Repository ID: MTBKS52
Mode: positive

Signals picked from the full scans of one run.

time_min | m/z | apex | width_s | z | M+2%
1.34 | 223.063 | 8.3e0 | 3 | - | -
1.34 | 495.025 | 7.1e0 | 5 | - | -
1.35 | 143.037 | 2.9e1 | 3 | - | -
1.35 | 365.110 | 1.5e1 | 3 | - | -
1.36 | 273.951 | 1.1e1 | 4 | - | -
1.37 | 465.978 | 1.2e1 | 5 | - | -
1.37 | 305.970 | 5.1e0 | 4 | - | -
1.38 | 155.009 | 1.3e1 | 5 | - | -
1.39 | 450.018 | 4.1e0 | 4 | - | -
1.40 | 102.097 | 1.8e1 | 4 | - | -
1.40 | 128.961 | 1.8e1 | 4 | - | -
1.40 | 123.060 | 7.1e0 | 4 | - | -
1.41 | 104.055 | 3.1e1 | 5 | - | -
1.41 | 433.981 | 1.5e1 | 3 | - | -
1.42 | 269.974 | 2.4e1 | 7 | - | -
1.42 | 191.024 | 1.9e1 | 3 | - | -
1.42 | 130.980 | 9.4e0 | 5 | - | -
1.42 | 243.938 | 8.1e0 | 5 | - | -
1.43 | 104.111 | 2.6e1 | 4 | - | -
1.43 | 285.964 | 1.6e1 | 4 | - | -
1.43 | 152.060 | 9.1e0 | 7 | - | -
1.44 | 263.024 | 1.7e1 | 4 | - | -
1.44 | 106.051 | 5.4e0 | 5 | - | -
1.45 | 277.035 | 2.1e1 | 5 | - | -
1.45 | 186.965 | 9.1e0 | 3 | - | -
1.45 | 179.075 | 4.1e0 | 6 | - | -
1.46 | 123.008 | 1.2e1 | 5 | - | -
1.47 | 443.962 | 1.6e1 | 4 | - | -
1.47 | 281.975 | 1.4e1 | 2 | - | -
1.47 | 245.002 | 1.3e1 | 3 | - | -
1.48 | 227.019 | 4.6e1 | 5 | - | -
1.48 | 320.151 | 2.2e1 | 5 | - | -
1.49 | 364.063 | 2.4e1 | 4 | - | -
1.50 | 215.023 | 4.3e1 | 2 | - | -
1.50 | 147.033 | 4.1e1 | 4 | - | -
1.50 | 175.028 | 3.4e1 | 4 | - | -
1.50 | 643.176 | 1.7e1 | 6 | - | -
1.50 | 453.002 | 1.5e1 | 4 | - | -
1.51 | 348.074 | 3.4e1 | 5 | - | -
1.51 | 201.960 | 1.9e1 | 3 | - | -
1.51 | 287.984 | 3.4e1 | 4 | - | -
1.52 | 102.093 | 2.5e1 | 13 | - | -
1.52 | 188.090 | 1.8e1 | 2 | - | -
1.53 | 175.124 | 9.1e0 | 5 | - | -
1.53 | 166.074 | 6.1e0 | 5 | - | -
1.53 | 269.994 | 5.1e0 | 4 | - | -
1.54 | 114.976 | 7.2e0 | 4 | - | -
1.55 | 139.967 | 7.1e0 | 4 | - | -
1.56 | 332.134 | 1.1e1 | 7 | - | -
1.56 | 158.969 | 2.6e1 | 6 | - | -
1.56 | 127.043 | 6.1e0 | 3 | - | -
1.57 | 332.143 | 1.5e1 | 3 | - | -
1.59 | 113.968 | 3.2e1 | 12 | - | -
1.59 | 281.056 | 7.5e0 | 4 | - | -
1.59 | 538.121 | 7.1e0 | 7 | - | -
1.59 | 107.072 | 5.1e0 | 3 | - | -
1.59 | 162.075 | 5.1e0 | 3 | - | -
1.61 | 130.971 | 1.9e1 | 20 | - | -
1.62 | 211.976 | 2.4e1 | 5 | - | -
1.64 | 381.083 | 1.5e1 | 4 | - | -
1.64 | 278.572 | 9.1e0 | 2 | - | -
1.64 | 323.597 | 4.1e0 | 4 | - | -
1.65 | 128.952 | 1.8e1 | 4 | - | -
1.65 | 104.108 | 1.0e1 | 4 | - | -
1.66 | 121.069 | 1.8e1 | 7 | - | -
1.66 | 155.008 | 1.2e1 | 3 | - | -
1.67 | 385.089 | 1.0e1 | 5 | - | -
1.67 | 135.947 | 7.1e0 | 3 | - | -
1.68 | 145.055 | 5.5e0 | 2 | - | -
1.69 | 127.040 | 1.8e1 | 5 | - | -
1.69 | 101.026 | 1.1e1 | 5 | - | -
1.70 | 465.997 | 6.1e0 | 4 | - | -
1.71 | 102.096 | 1.4e1 | 7 | - | -
1.71 | 145.930 | 9.1e0 | 4 | - | -
1.73 | 514.121 | 2.6e1 | 2 | - | -
1.73 | 128.953 | 1.8e1 | 5 | - | -
1.73 | 172.067 | 1.3e1 | 3 | - | -
1.73 | 143.961 | 1.6e1 | 8 | - | -
1.74 | 124.048 | 1.7e1 | 3 | - | -
1.74 | 148.070 | 1.2e1 | 5 | - | -
1.74 | 115.044 | 6.7e0 | 4 | - | -
1.75 | 114.971 | 1.4e1 | 5 | - | -
1.75 | 135.953 | 9.1e0 | 3 | - | -
1.75 | 179.069 | 5.1e0 | 4 | - | -
1.75 | 111.975 | 4.1e0 | 5 | - | -
1.77 | 117.940 | 1.2e1 | 5 | - | -
1.78 | 313.582 | 1.0e1 | 10 | - | -
1.79 | 129.022 | 8.1e0 | 10 | - | -
1.79 | 135.948 | 7.1e0 | 4 | - | -
1.80 | 696.083 | 1.0e1 | 6 | - | -
1.81 | 643.181 | 3.5e1 | 7 | - | -
1.82 | 538.143 | 1.6e1 | 3 | - | -
1.83 | 635.205 | 1.9e1 | 2 | - | -
1.83 | 277.071 | 1.1e1 | 4 | - | -
1.83 | 139.010 | 7.1e0 | 5 | - | -
1.85 | 229.164 | 4.2e1 | 5 | - | -
1.85 | 102.128 | 4.1e0 | 6 | - | -
1.86 | 229.160 | 4.6e1 | 8 | - | -
1.87 | 298.577 | 3.7e1 | 5 | - | -
1.87 | 486.107 | 2.0e1 | 3 | - | -
1.87 | 159.030 | 1.5e1 | 5 | - | -
1.88 | 123.047 | 4.6e1 | 4 | - | -
1.88 | 119.052 | 2.3e1 | 3 | - | -
1.88 | 277.028 | 9.1e0 | 5 | - | -
1.88 | 148.069 | 8.1e0 | 5 | - | -
1.88 | 107.076 | 5.1e0 | 7 | - | -
1.89 | 152.058 | 3.0e1 | 4 | - | -
1.89 | 275.019 | 1.7e1 | 3 | - | -
1.89 | 189.959 | 2.2e1 | 4 | - | -
1.89 | 158.006 | 4.5e0 | 7 | - | -
1.90 | 128.962 | 2.2e1 | 6 | - | -
1.90 | 115.967 | 6.1e0 | 4 | - | -
1.91 | 219.057 | 1.2e1 | 3 | - | -
1.91 | 214.980 | 5.1e0 | 4 | - | -
1.92 | 241.155 | 3.0e1 | 4 | - | -
1.93 | 142.054 | 2.5e1 | 3 | - | -
1.94 | 169.015 | 2.6e1 | 3 | - | -
1.94 | 102.094 | 2.0e1 | 13 | - | -
1.94 | 166.094 | 4.7e0 | 4 | - | -
1.95 | 117.941 | 8.4e0 | 5 | - | -
1.98 | 148.062 | 9.0e0 | 2 | - | -
1.99 | 182.986 | 6.1e0 | 2 | - | -
2.00 | 307.088 | 3.5e1 | 5 | - | -
2.00 | 143.955 | 7.6e0 | 4 | - | -
2.00 | 157.054 | 7.1e0 | 4 | - | -
2.01 | 158.968 | 4.1e1 | 6 | - | -
2.01 | 139.970 | 9.5e0 | 8 | - | -
2.01 | 114.975 | 9.1e0 | 5 | - | -
2.01 | 325.117 | 7.1e0 | 3 | - | -
2.02 | 186.961 | 1.2e1 | 6 | - | -
2.03 | 111.017 | 8.1e0 | 3 | - | -
2.04 | 101.029 | 6.1e0 | 4 | - | -
2.05 | 133.109 | 4.2e1 | 5 | - | -
2.05 | 127.044 | 5.1e0 | 5 | - | -
2.07 | 155.009 | 2.2e1 | 7 | - | -
2.07 | 115.969 | 7.1e0 | 8 | - | -
2.08 | 139.026 | 5.1e0 | 4 | - | -
2.08 | 405.109 | 4.1e0 | 3 | - | -
2.09 | 258.153 | 5.1e0 | 4 | - | -
2.10 | 143.961 | 1.1e1 | 3 | - | -
2.10 | 175.101 | 5.1e0 | 5 | - | -
2.11 | 149.959 | 5.1e0 | 4 | - | -
2.11 | 175.124 | 4.1e0 | 5 | - | -
2.11 | 145.932 | 8.5e0 | 4 | - | -
2.12 | 317.192 | 7.1e0 | 4 | - | -
2.12 | 115.965 | 6.1e0 | 2 | - | -
2.14 | 158.021 | 5.6e0 | 5 | - | -
2.15 | 100.510 | 5.1e0 | 7 | - | -
2.16 | 158.008 | 9.1e0 | 5 | - | -
2.16 | 143.957 | 6.6e0 | 5 | - | -
2.16 | 117.932 | 5.1e0 | 8 | - | -
2.16 | 111.029 | 8.1e0 | 8 | - | -
2.17 | 127.039 | 7.1e0 | 5 | - | -
2.19 | 112.968 | 8.1e0 | 4 | - | -
2.20 | 107.072 | 5.1e0 | 4 | - | -
2.22 | 186.967 | 1.6e1 | 8 | - | -
2.22 | 114.976 | 7.1e0 | 5 | - | -
2.23 | 115.968 | 6.1e0 | 6 | - | -
2.25 | 139.026 | 5.1e0 | 4 | - | -
2.26 | 155.002 | 2.5e1 | 11 | - | -
2.26 | 262.029 | 7.2e0 | 3 | - | -
2.27 | 151.102 | 1.3e1 | 4 | - | -
2.27 | 166.093 | 9.1e0 | 3 | - | -
2.29 | 298.114 | 5.1e0 | 3 | - | -
2.30 | 158.006 | 1.0e1 | 12 | - | -
2.30 | 538.119 | 1.0e1 | 5 | - | -
2.30 | 142.973 | 7.7e0 | 5 | - | -
2.31 | 109.032 | 9.6e0 | 3 | - | -
2.32 | 107.073 | 7.1e0 | 4 | - | -
2.33 | 130.013 | 4.1e0 | 5 | - | -
2.34 | 100.511 | 7.1e0 | 7 | - | -
2.34 | 165.059 | 5.1e0 | 3 | - | -
2.35 | 185.986 | 1.5e1 | 10 | - | -
2.35 | 115.966 | 1.0e1 | 5 | - | -
2.35 | 185.953 | 7.1e0 | 6 | - | -
2.36 | 102.095 | 2.1e1 | 28 | - | -
2.36 | 140.048 | 6.1e0 | 5 | - | -
2.37 | 389.200 | 4.1e0 | 5 | - | -
2.38 | 114.975 | 9.1e0 | 6 | - | -
2.39 | 158.010 | 9.9e0 | 4 | - | -
2.41 | 112.961 | 6.1e0 | 5 | - | -
2.42 | 376.186 | 6.1e0 | 3 | - | -
2.42 | 137.969 | 4.1e0 | 5 | - | -
2.43 | 201.001 | 7.8e0 | 6 | - | -
2.44 | 111.969 | 5.1e0 | 6 | - | -
2.44 | 110.020 | 9.1e0 | 4 | - | -
2.46 | 276.088 | 9.1e0 | 4 | - | -
2.47 | 138.061 | 1.3e1 | 3 | - | -
2.49 | 155.012 | 1.9e1 | 6 | - | -
2.49 | 434.168 | 1.6e1 | 4 | - | -
2.50 | 111.988 | 8.1e0 | 7 | - | -
2.50 | 121.124 | 5.1e0 | 4 | - | -
2.54 | 111.023 | 1.7e1 | 14 | - | -
2.55 | 131.054 | 3.4e1 | 2 | - | -
2.55 | 128.959 | 2.5e1 | 8 | - | -
2.55 | 149.064 | 2.9e1 | 2 | - | -
2.55 | 129.957 | 4.1e0 | 7 | - | -
2.58 | 155.006 | 2.6e1 | 7 | - | -
2.58 | 102.091 | 1.8e1 | 6 | - | -
2.58 | 145.928 | 8.1e0 | 4 | - | -
